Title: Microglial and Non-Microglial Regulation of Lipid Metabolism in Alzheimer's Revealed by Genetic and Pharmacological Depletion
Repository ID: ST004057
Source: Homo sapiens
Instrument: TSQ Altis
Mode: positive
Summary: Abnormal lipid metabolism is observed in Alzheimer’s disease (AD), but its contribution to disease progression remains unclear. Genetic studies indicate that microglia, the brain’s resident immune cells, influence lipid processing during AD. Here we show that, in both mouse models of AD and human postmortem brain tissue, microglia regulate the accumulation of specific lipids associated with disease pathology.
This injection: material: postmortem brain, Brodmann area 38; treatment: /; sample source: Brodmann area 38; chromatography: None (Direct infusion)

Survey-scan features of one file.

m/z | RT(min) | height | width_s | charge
659.8 | 0.07 | 3.6e5 | 12 | -
510.1 | 0.08 | 4.1e5 | 9 | -
610.1 | 0.08 | 2.6e5 | 9 | -
600.0 | 0.15 | 2.8e5 | 20 | -
667.1 | 0.17 | 6.8e5 | 9 | -
772.2 | 0.17 | 6.0e5 | 13 | -
650.6 | 0.17 | 6.0e5 | 9 | -
665.1 | 0.18 | 3.6e5 | 16 | -
729.3 | 0.18 | 2.7e5 | 13 | -
919.0 | 0.18 | 2.6e5 | 10 | -
938.0 | 0.18 | 2.4e5 | 14 | 1
716.0 | 0.20 | 3.3e5 | 24 | -
984.7 | 0.20 | 3.1e5 | 46 | -
871.4 | 0.20 | 2.8e5 | 7 | -
551.0 | 0.22 | 3.2e5 | 28 | -
860.8 | 0.22 | 3.1e5 | 13 | -
749.8 | 0.22 | 2.9e5 | 13 | -
619.9 | 0.22 | 2.9e5 | 18 | -
898.9 | 0.22 | 2.5e5 | 19 | -
616.7 | 0.23 | 3.6e5 | 12 | -
699.5 | 0.23 | 3.0e5 | 22 | -
554.4 | 0.23 | 2.9e5 | 5 | -
715.2 | 0.23 | 2.7e5 | 10 | -
692.9 | 0.25 | 3.7e5 | 6 | -
603.6 | 0.25 | 3.7e5 | 30 | -
942.1 | 0.25 | 2.6e5 | 12 | -
922.1 | 0.25 | 2.5e5 | 6 | -
535.1 | 0.25 | 2.5e5 | 10 | -
605.0 | 0.27 | 4.3e5 | 10 | -
915.3 | 0.27 | 3.1e5 | 15 | -
603.2 | 0.27 | 3.1e5 | 16 | -
973.9 | 0.27 | 2.9e5 | 12 | -
944.2 | 0.27 | 2.8e5 | 15 | -
570.7 | 0.27 | 2.7e5 | 10 | -
902.0 | 0.28 | 6.3e5 | 5 | -
720.3 | 0.28 | 2.7e5 | 17 | -
733.4 | 0.30 | 4.0e5 | 30 | -
859.7 | 0.30 | 2.8e5 | 30 | -
585.8 | 0.30 | 2.6e5 | 19 | -
664.3 | 0.32 | 3.8e5 | 19 | -
935.4 | 0.32 | 3.4e5 | 18 | -
597.4 | 0.32 | 3.3e5 | 36 | -
631.7 | 0.33 | 5.1e5 | 9 | -
982.8 | 0.33 | 4.5e5 | 7 | 1
825.5 | 0.33 | 3.5e5 | 15 | -
655.5 | 0.33 | 3.2e5 | 17 | -
689.3 | 0.33 | 3.0e5 | 12 | -
666.1 | 0.33 | 2.8e5 | 20 | -
690.0 | 0.33 | 2.7e5 | 11 | -
743.5 | 0.35 | 5.7e5 | 10 | -
847.0 | 0.35 | 3.5e5 | 12 | -
827.3 | 0.35 | 2.8e5 | 6 | -
837.1 | 0.35 | 2.7e5 | 7 | -
872.2 | 0.35 | 2.7e5 | 17 | -
971.9 | 0.35 | 2.6e5 | 294 | 1
560.8 | 0.35 | 2.6e5 | 7 | -
582.7 | 0.37 | 2.9e5 | 11 | -
856.4 | 0.37 | 2.8e5 | 21 | -
832.0 | 0.37 | 2.6e5 | 12 | -
882.5 | 0.38 | 4.4e5 | 10 | -
728.1 | 0.38 | 3.3e5 | 22 | -
558.1 | 0.38 | 2.9e5 | 16 | -
829.0 | 0.38 | 2.7e5 | 12 | -
546.1 | 0.38 | 2.6e5 | 10 | -
558.9 | 0.38 | 2.5e5 | 7 | -
908.4 | 0.38 | 2.5e5 | 32 | -
709.0 | 0.40 | 5.4e5 | 9 | -
645.6 | 0.40 | 3.8e5 | 6 | -
725.0 | 0.40 | 3.5e5 | 12 | -
589.8 | 0.40 | 3.2e5 | 7 | -
877.9 | 0.40 | 2.8e5 | 17 | -
684.0 | 0.40 | 2.7e5 | 7 | -
532.1 | 0.40 | 2.7e5 | 20 | -
880.3 | 0.42 | 3.9e5 | 20 | -
745.7 | 0.43 | 4.6e5 | 16 | -
668.9 | 0.43 | 3.9e5 | 7 | -
674.2 | 0.43 | 3.8e5 | 25 | -
584.3 | 0.43 | 3.8e5 | 14 | -
675.8 | 0.43 | 2.5e5 | 15 | -
720.6 | 0.43 | 2.5e5 | 6 | -
747.9 | 0.45 | 3.6e5 | 13 | -
614.8 | 0.45 | 3.6e5 | 11 | -
864.4 | 0.45 | 2.8e5 | 29 | 1
897.2 | 0.45 | 2.7e5 | 29 | -
868.6 | 0.45 | 2.6e5 | 301 | -
977.1 | 0.45 | 2.5e5 | 31 | -
858.6 | 0.47 | 4.0e5 | 20 | 1
586.9 | 0.47 | 3.3e5 | 26 | -
654.6 | 0.47 | 3.1e5 | 19 | -
911.6 | 0.47 | 2.9e5 | 289 | -
959.8 | 0.47 | 2.7e5 | 37 | -
806.0 | 0.47 | 2.6e5 | 5 | -
826.4 | 0.47 | 2.6e5 | 11 | -
984.2 | 0.47 | 2.5e5 | 28 | -
963.0 | 0.48 | 6.6e5 | 3 | -
625.7 | 0.48 | 3.3e5 | 11 | -
714.2 | 0.48 | 3.1e5 | 23 | -
630.0 | 0.48 | 3.0e5 | 29 | -
647.8 | 0.48 | 2.9e5 | 18 | -
719.8 | 0.48 | 2.6e5 | 27 | -
704.5 | 0.50 | 5.1e5 | 6 | -
621.1 | 0.50 | 3.8e5 | 19 | -
886.1 | 0.50 | 3.5e5 | 17 | -
887.8 | 0.50 | 2.7e5 | 294 | -
934.9 | 0.50 | 2.6e5 | 34 | -
906.7 | 0.50 | 2.6e5 | 295 | -
631.2 | 0.53 | 8.6e5 | 8 | -
717.2 | 0.53 | 3.2e5 | 19 | -
974.1 | 0.53 | 2.9e5 | 28 | 1
884.0 | 0.53 | 2.7e5 | 30 | -
619.0 | 0.53 | 2.7e5 | 24 | -
537.2 | 0.53 | 2.6e5 | 39 | -
953.8 | 0.53 | 2.4e5 | 6 | -
778.5 | 0.55 | 5.2e5 | 22 | -
990.1 | 0.55 | 2.9e5 | 12 | -
847.4 | 0.55 | 2.9e5 | 13 | -
830.1 | 0.55 | 2.9e5 | 18 | -
852.3 | 0.55 | 2.9e5 | 17 | -
968.5 | 0.55 | 2.5e5 | 26 | -
699.1 | 0.57 | 3.5e5 | 22 | -
642.4 | 0.57 | 2.9e5 | 22 | -
865.8 | 0.57 | 2.9e5 | 293 | -
923.6 | 0.58 | 4.5e5 | 8 | -
618.3 | 0.58 | 4.5e5 | 24 | -
850.6 | 0.58 | 3.3e5 | 17 | -
616.7 | 0.58 | 3.1e5 | 31 | -
970.4 | 0.58 | 2.5e5 | 20 | -
883.2 | 0.58 | 2.4e5 | 26 | -
619.8 | 0.58 | 2.4e5 | 16 | -
733.5 | 0.60 | 4.5e5 | 306 | -
550.1 | 0.60 | 3.8e5 | 5 | -
548.5 | 0.60 | 3.2e5 | 39 | -
660.0 | 0.60 | 3.1e5 | 24 | -
729.0 | 0.60 | 3.0e5 | 4 | -
719.4 | 0.60 | 2.9e5 | 20 | -
996.3 | 0.60 | 2.6e5 | 18 | -
808.4 | 0.62 | 4.3e5 | 8 | -
701.8 | 0.62 | 3.9e5 | 11 | -
856.8 | 0.62 | 3.2e5 | 39 | -
687.7 | 0.62 | 3.0e5 | 31 | -
727.1 | 0.62 | 2.6e5 | 9 | -
638.9 | 0.62 | 2.6e5 | 9 | -
994.5 | 0.62 | 2.5e5 | 269 | -
936.7 | 0.62 | 2.5e5 | 17 | -
649.3 | 0.63 | 3.6e5 | 289 | -
677.6 | 0.63 | 3.0e5 | 10 | -
602.8 | 0.63 | 2.8e5 | 25 | -
951.3 | 0.63 | 2.7e5 | 13 | -
914.4 | 0.63 | 2.7e5 | 7 | -
728.1 | 0.63 | 2.5e5 | 10 | -
953.6 | 0.63 | 2.4e5 | 287 | -
661.3 | 0.65 | 1.1e6 | 4 | 1
700.9 | 0.65 | 3.3e5 | 20 | -
718.3 | 0.65 | 3.3e5 | 13 | -
898.7 | 0.65 | 3.2e5 | 17 | -
644.8 | 0.65 | 3.1e5 | 16 | -
862.5 | 0.65 | 3.0e5 | 19 | -
672.5 | 0.65 | 2.7e5 | 43 | -
660.5 | 0.67 | 4.1e5 | 7 | -
829.5 | 0.67 | 3.0e5 | 47 | -
544.6 | 0.67 | 2.9e5 | 18 | -
569.4 | 0.67 | 2.9e5 | 24 | -
626.7 | 0.67 | 2.9e5 | 18 | -
729.3 | 0.67 | 2.8e5 | 275 | -
541.4 | 0.67 | 2.6e5 | 12 | -
690.5 | 0.68 | 4.4e5 | 9 | -
836.3 | 0.68 | 3.4e5 | 4 | -
888.5 | 0.68 | 2.9e5 | 21 | -
869.4 | 0.68 | 2.8e5 | 21 | -
629.0 | 0.68 | 2.6e5 | 18 | -
985.9 | 0.68 | 2.5e5 | 20 | -
803.5 | 0.70 | 4.4e5 | 31 | -
870.7 | 0.70 | 3.0e5 | 284 | -
991.9 | 0.70 | 2.7e5 | 19 | -
935.5 | 0.70 | 2.5e5 | 8 | -
823.1 | 0.70 | 2.5e5 | 6 | -
778.5 | 0.72 | 4.4e5 | 7 | -
625.2 | 0.72 | 3.3e5 | 7 | -
689.5 | 0.72 | 3.0e5 | 20 | -
586.6 | 0.72 | 2.9e5 | 4 | -
616.2 | 0.72 | 2.9e5 | 33 | -
876.6 | 0.73 | 3.8e5 | 268 | 1
875.9 | 0.73 | 3.5e5 | 9 | -
827.3 | 0.73 | 3.0e5 | 14 | -
611.9 | 0.73 | 2.4e5 | 18 | -
881.2 | 0.73 | 2.4e5 | 289 | -
967.7 | 0.75 | 4.7e5 | 8 | 1
705.8 | 0.75 | 3.5e5 | 265 | -
750.0 | 0.75 | 3.5e5 | 13 | -
650.8 | 0.75 | 3.0e5 | 11 | -
943.2 | 0.75 | 2.7e5 | 268 | -
981.2 | 0.75 | 2.5e5 | 277 | -
956.9 | 0.75 | 2.5e5 | 19 | -
950.2 | 0.75 | 2.4e5 | 268 | -
648.6 | 0.75 | 2.4e5 | 295 | -
871.5 | 0.77 | 3.7e5 | 44 | -
857.8 | 0.77 | 3.1e5 | 23 | -
910.5 | 0.77 | 2.5e5 | 271 | -
994.1 | 0.77 | 2.4e5 | 256 | -
511.2 | 0.78 | 4.5e5 | 7 | -
672.9 | 0.78 | 3.4e5 | 9 | -
880.1 | 0.78 | 3.4e5 | 15 | -
890.9 | 0.78 | 3.0e5 | 269 | -
966.8 | 0.78 | 3.0e5 | 284 | -
707.8 | 0.78 | 2.6e5 | 10 | -
931.9 | 0.80 | 1.1e6 | 4 | 1
916.5 | 0.80 | 3.1e5 | 42 | 1
810.2 | 0.80 | 2.8e5 | 14 | -
996.7 | 0.80 | 2.8e5 | 281 | -
689.2 | 0.80 | 2.7e5 | 265 | -
957.7 | 0.80 | 2.7e5 | 284 | -
906.4 | 0.80 | 2.6e5 | 11 | -
667.2 | 0.80 | 2.6e5 | 266 | -
987.1 | 0.80 | 2.5e5 | 268 | -
883.7 | 0.80 | 2.5e5 | 266 | -
901.8 | 0.82 | 5.1e5 | 292 | -
746.3 | 0.82 | 3.6e5 | 270 | -
846.3 | 0.82 | 3.4e5 | 270 | -
928.7 | 0.82 | 3.4e5 | 255 | -
620.9 | 0.82 | 3.2e5 | 19 | -
517.4 | 0.82 | 2.8e5 | 9 | -
907.6 | 0.82 | 2.7e5 | 303 | -
894.4 | 0.82 | 2.5e5 | 20 | -
645.7 | 0.83 | 6.7e5 | 8 | 1
631.5 | 0.83 | 4.3e5 | 271 | -
725.0 | 0.83 | 3.5e5 | 14 | -
909.2 | 0.83 | 3.2e5 | 10 | -
921.6 | 0.83 | 3.0e5 | 271 | -
960.0 | 0.83 | 2.7e5 | 276 | -
854.3 | 0.83 | 2.5e5 | 7 | -
951.4 | 0.83 | 2.4e5 | 13 | -
868.1 | 0.83 | 2.4e5 | 275 | -
778.0 | 0.85 | 4.8e5 | 255 | -
645.2 | 0.85 | 3.7e5 | 263 | 1
617.1 | 0.85 | 3.1e5 | 267 | -
638.4 | 0.85 | 3.0e5 | 283 | -
535.3 | 0.85 | 2.8e5 | 15 | -
885.7 | 0.85 | 2.6e5 | 269 | -
703.1 | 0.85 | 2.6e5 | 22 | -
926.7 | 0.85 | 2.6e5 | 324 | -
875.5 | 0.85 | 2.5e5 | 277 | -
679.1 | 0.87 | 9.7e5 | 6 | -
551.2 | 0.87 | 5.3e5 | 7 | -
552.3 | 0.87 | 3.8e5 | 6 | -
617.8 | 0.87 | 2.7e5 | 252 | -
653.0 | 0.87 | 2.6e5 | 15 | -
676.8 | 0.87 | 2.5e5 | 14 | -
974.8 | 0.87 | 2.5e5 | 254 | -
749.1 | 0.89 | 4.1e5 | 282 | -
810.9 | 0.89 | 3.2e5 | 11 | -
715.5 | 0.89 | 3.1e5 | 263 | -
843.7 | 0.89 | 2.9e5 | 279 | -
989.8 | 0.89 | 2.9e5 | 261 | -
952.4 | 0.89 | 2.6e5 | 258 | -
598.7 | 0.89 | 2.5e5 | 13 | -
978.8 | 0.89 | 2.5e5 | 293 | -
869.3 | 0.89 | 2.5e5 | 256 | -
593.6 | 0.90 | 3.3e5 | 8 | -
649.6 | 0.90 | 2.9e5 | 17 | -
718.3 | 0.90 | 2.9e5 | 261 | -
727.3 | 0.90 | 2.8e5 | 256 | -
908.2 | 0.90 | 2.5e5 | 254 | -
634.0 | 0.90 | 2.5e5 | 20 | -
894.8 | 0.90 | 2.4e5 | 274 | -
967.9 | 0.90 | 2.4e5 | 271 | -
908.8 | 0.92 | 3.3e5 | 20 | -
517.3 | 0.92 | 3.2e5 | 9 | -
670.9 | 0.92 | 3.1e5 | 257 | -
963.0 | 0.92 | 3.1e5 | 5 | -
579.1 | 0.92 | 2.8e5 | 11 | -
863.7 | 0.92 | 2.4e5 | 257 | -
835.7 | 0.94 | 5.5e5 | 307 | -
803.5 | 0.94 | 3.8e5 | 247 | -
890.4 | 0.94 | 3.1e5 | 284 | -
705.4 | 0.94 | 2.9e5 | 260 | -
627.3 | 0.94 | 2.8e5 | 281 | -
974.1 | 0.94 | 2.6e5 | 250 | -
558.2 | 0.95 | 3.9e5 | 4 | -
704.1 | 0.95 | 3.2e5 | 270 | -
988.0 | 0.95 | 3.1e5 | 266 | -
743.9 | 0.95 | 3.0e5 | 250 | -
966.6 | 0.95 | 2.7e5 | 285 | 1
547.9 | 0.95 | 2.7e5 | 13 | -
823.6 | 0.97 | 5.8e5 | 247 | -
585.1 | 0.97 | 3.6e5 | 10 | -
744.9 | 0.97 | 3.4e5 | 271 | -
960.7 | 0.97 | 3.3e5 | 11 | -
897.6 | 0.97 | 3.2e5 | 275 | -
829.8 | 0.97 | 3.2e5 | 253 | -
603.4 | 0.97 | 3.1e5 | 271 | -
613.7 | 0.97 | 2.9e5 | 253 | -
687.4 | 0.97 | 2.8e5 | 252 | -
623.6 | 0.97 | 2.8e5 | 256 | -
825.7 | 0.97 | 2.7e5 | 298 | -
863.0 | 0.97 | 2.7e5 | 32 | -
977.7 | 0.97 | 2.6e5 | 305 | -
576.9 | 0.97 | 2.5e5 | 6 | -
675.2 | 0.99 | 6.5e5 | 256 | -
846.7 | 0.99 | 3.5e5 | 289 | -
951.8 | 0.99 | 3.4e5 | 246 | -
932.9 | 0.99 | 3.2e5 | 253 | -
632.7 | 0.99 | 3.0e5 | 248 | -
840.0 | 0.99 | 2.8e5 | 249 | -
934.4 | 0.99 | 2.8e5 | 264 | -
877.5 | 0.99 | 2.7e5 | 266 | -
838.9 | 0.99 | 2.6e5 | 258 | -
732.9 | 1.00 | 3.4e5 | 247 | -
647.2 | 1.00 | 3.1e5 | 245 | -
728.8 | 1.00 | 2.9e5 | 251 | -
671.9 | 1.00 | 2.6e5 | 272 | -
983.8 | 1.00 | 2.5e5 | 248 | -
965.3 | 1.00 | 2.4e5 | 256 | -
684.4 | 5.02 | 4.9e5 | 268 | -
636.6 | 5.02 | 3.7e5 | 272 | -
675.6 | 5.02 | 3.4e5 | 250 | -
998.5 | 5.02 | 2.7e5 | 270 | -
642.7 | 5.02 | 2.6e5 | 248 | -
731.9 | 5.02 | 2.4e5 | 258 | -
836.8 | 5.04 | 5.4e5 | 246 | -
720.7 | 5.04 | 3.9e5 | 256 | -
650.2 | 5.04 | 3.6e5 | 264 | -
688.8 | 5.04 | 2.6e5 | 249 | -
824.9 | 5.06 | 3.1e5 | 249 | -
655.5 | 5.06 | 2.9e5 | 249 | -
918.2 | 5.06 | 2.5e5 | 255 | -
699.4 | 5.08 | 3.4e5 | 4 | -
717.7 | 5.08 | 2.9e5 | 302 | -
688.0 | 5.08 | 2.6e5 | 281 | -
779.7 | 5.09 | 9.7e5 | 7 | -
718.7 | 5.09 | 4.8e5 | 279 | -
824.5 | 5.09 | 3.5e5 | 264 | -
715.9 | 5.09 | 3.2e5 | 297 | -
972.6 | 5.09 | 2.7e5 | 269 | -
676.3 | 5.10 | 3.2e5 | 269 | -
920.7 | 5.10 | 3.1e5 | 263 | -
642.2 | 5.10 | 2.9e5 | 295 | -
905.7 | 5.10 | 2.6e5 | 22 | -
860.2 | 5.10 | 2.5e5 | 11 | -
922.8 | 5.10 | 2.5e5 | 253 | -
652.9 | 5.12 | 4.5e5 | 8 | -
655.0 | 5.12 | 4.2e5 | 16 | -
850.9 | 5.12 | 3.1e5 | 2 | -
666.9 | 5.12 | 3.0e5 | 10 | -
684.9 | 5.12 | 3.0e5 | 252 | -
611.9 | 5.12 | 2.6e5 | 5 | -
643.0 | 5.13 | 3.5e5 | 283 | -
644.2 | 5.13 | 3.5e5 | 8 | -
656.3 | 5.13 | 3.4e5 | 322 | -
640.6 | 5.13 | 3.1e5 | 255 | -
914.6 | 5.13 | 2.6e5 | 253 | -
700.1 | 5.13 | 2.6e5 | 16 | -
857.6 | 5.13 | 2.5e5 | 48 | -
602.8 | 5.13 | 2.5e5 | 6 | -
662.8 | 5.13 | 2.5e5 | 273 | -
631.5 | 5.14 | 1.0e6 | 10 | -
692.2 | 5.14 | 4.1e5 | 6 | -
729.8 | 5.14 | 3.3e5 | 249 | -
898.3 | 5.14 | 2.5e5 | 11 | -
927.8 | 5.16 | 5.4e5 | 14 | -
698.7 | 5.16 | 5.2e5 | 6 | -
629.3 | 5.16 | 4.5e5 | 13 | -
867.7 | 5.16 | 2.5e5 | 6 | -
621.0 | 5.17 | 5.5e5 | 18 | -
621.6 | 5.17 | 3.4e5 | 10 | -
634.7 | 5.18 | 2.6e5 | 6 | -
613.1 | 5.20 | 3.0e5 | 12 | -
641.5 | 5.20 | 2.5e5 | 10 | -
703.7 | 5.21 | 5.2e5 | 9 | -
630.7 | 5.21 | 4.3e5 | 276 | -
639.0 | 5.21 | 3.8e5 | 269 | -
601.0 | 5.21 | 3.0e5 | 10 | 1
727.3 | 5.21 | 2.6e5 | 4 | -
821.0 | 5.22 | 4.7e5 | 7 | -
606.7 | 5.22 | 4.1e5 | 7 | -
688.8 | 5.22 | 3.2e5 | 19 | -
983.8 | 5.22 | 2.9e5 | 7 | -
996.7 | 5.22 | 2.4e5 | 19 | -
674.6 | 5.24 | 5.3e5 | 16 | -
747.1 | 5.24 | 4.2e5 | 7 | -
719.4 | 5.24 | 3.7e5 | 273 | -
720.5 | 5.24 | 3.7e5 | 23 | -
691.2 | 5.24 | 3.4e5 | 12 | -
644.6 | 5.24 | 3.3e5 | 299 | -
671.0 | 5.24 | 3.0e5 | 6 | -
701.7 | 5.25 | 2.7e5 | 259 | -
829.6 | 5.25 | 2.7e5 | 15 | -
647.8 | 5.26 | 3.3e5 | 10 | -
908.1 | 5.26 | 3.1e5 | 7 | -
646.7 | 5.26 | 2.7e5 | 8 | -
661.2 | 5.26 | 2.5e5 | 21 | -
966.3 | 5.28 | 3.7e5 | 3 | -
627.1 | 5.28 | 2.8e5 | 5 | -
903.5 | 5.28 | 2.5e5 | 36 | -
659.7 | 5.28 | 2.4e5 | 259 | -
749.0 | 5.29 | 7.0e5 | 5 | -
750.3 | 5.29 | 5.7e5 | 6 | -
748.2 | 5.29 | 5.1e5 | 22 | -
629.7 | 5.29 | 4.1e5 | 275 | -
896.6 | 5.29 | 3.8e5 | 10 | -
704.5 | 5.29 | 3.2e5 | 260 | 1
